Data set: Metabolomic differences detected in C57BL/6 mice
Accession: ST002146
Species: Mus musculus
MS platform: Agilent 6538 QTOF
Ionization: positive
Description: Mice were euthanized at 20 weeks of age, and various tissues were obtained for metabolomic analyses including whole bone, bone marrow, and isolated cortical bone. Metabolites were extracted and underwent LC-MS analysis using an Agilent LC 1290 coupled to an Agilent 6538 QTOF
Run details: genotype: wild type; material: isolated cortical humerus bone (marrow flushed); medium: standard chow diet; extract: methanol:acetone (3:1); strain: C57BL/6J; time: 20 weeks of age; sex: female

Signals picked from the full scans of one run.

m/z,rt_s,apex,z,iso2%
262.129,426,1.2e3,-,-
530.351,428,6.3e3,-,-
623.864,428,4.4e3,2,-
273.661,428,2.9e3,-,-
468.303,428,2.6e3,-,-
213.861,428,1.3e3,-,-
634.331,428,1.1e3,-,-
506.353,429,4.9e3,-,-
139.984,429,2.2e3,-,-
194.932,429,1.7e3,-,-
125.964,430,2.3e3,-,-
182.958,430,2.1e3,-,-
213.139,430,1.3e3,-,-
133.072,430,1.3e3,-,-
220.100,432,3.1e3,-,-
236.076,432,1.6e3,-,-
150.933,432,1.6e3,-,-
280.888,432,1.5e3,-,-
278.886,432,1.2e3,-,-
115.960,433,6.3e3,-,-
116.947,435,3.1e3,-,-
104.951,435,2.7e3,-,-
282.271,435,1.0e3,-,-
197.891,436,2.6e3,-,-
172.938,436,1.7e3,-,-
234.880,436,1.7e3,-,-
160.947,437,3.1e3,-,-
175.118,439,3.8e3,-,-
134.891,439,3.3e3,-,-
130.998,439,2.0e3,-,-
123.962,440,4.8e3,-,-
439.900,440,4.0e3,-,-
645.875,440,2.8e3,2,-
272.873,440,2.3e3,-,-
232.886,441,2.7e3,-,-
114.088,443,1.6e3,-,-
278.892,443,1.2e3,-,-
278.886,444,1.6e3,-,-
300.868,444,1.5e3,-,-
334.841,445,2.0e3,-,-
154.899,445,1.1e3,-,-
262.918,447,2.1e3,-,-
206.885,447,1.9e3,-,-
198.934,447,1.6e3,-,-
151.935,447,1.1e3,-,-
292.869,448,1.9e3,-,-
266.880,448,1.5e3,-,-
106.062,448,1.3e3,-,-
256.902,450,2.9e3,-,-
295.147,450,2.6e3,-,-
305.154,450,2.1e3,-,-
132.928,450,1.6e3,-,-
151.126,450,1.6e3,-,-
386.859,450,1.2e3,-,-
429.235,450,1.2e3,-,-
142.974,451,5.5e3,-,-
454.572,451,3.8e3,3,-
392.875,451,1.1e3,-,-
670.365,452,4.7e3,2,-
324.886,452,2.2e3,-,-
228.891,452,1.2e3,-,-
668.394,452,1.2e3,-,-
204.884,454,6.1e3,-,-
295.188,454,1.5e3,-,-
205.905,455,5.2e3,-,-
437.183,455,1.7e3,-,-
191.856,455,1.5e3,-,-
259.108,455,1.3e3,-,-
166.133,456,2.8e3,-,-
282.902,456,2.2e3,-,-
292.875,456,1.9e3,-,-
222.854,456,1.8e3,-,-
157.895,456,1.5e3,-,-
299.892,456,1.2e3,-,-
160.982,458,5.3e3,-,-
121.964,458,1.9e3,-,-
353.256,458,1.2e3,-,-
140.915,459,4.1e3,-,-
159.965,459,2.4e3,-,-
292.869,459,2.2e3,-,-
245.095,459,1.8e3,-,-
179.904,459,1.6e3,-,-
237.869,459,1.2e3,-,-
238.863,459,1.2e3,-,-
220.860,460,3.2e3,-,-
318.871,460,3.2e3,-,-
186.898,460,1.6e3,-,-
158.959,460,1.5e3,-,-
193.928,462,2.5e3,-,-
453.164,462,2.3e3,-,-
226.158,462,2.1e3,-,-
168.887,462,1.3e3,-,-
309.862,462,1.0e3,-,-
162.916,463,6.0e3,-,-
125.984,463,4.0e3,-,-
692.378,463,3.0e3,2,-
288.918,463,3.0e3,-,-
172.938,463,1.8e3,-,-
161.981,463,1.8e3,-,-
289.119,463,1.5e3,-,-
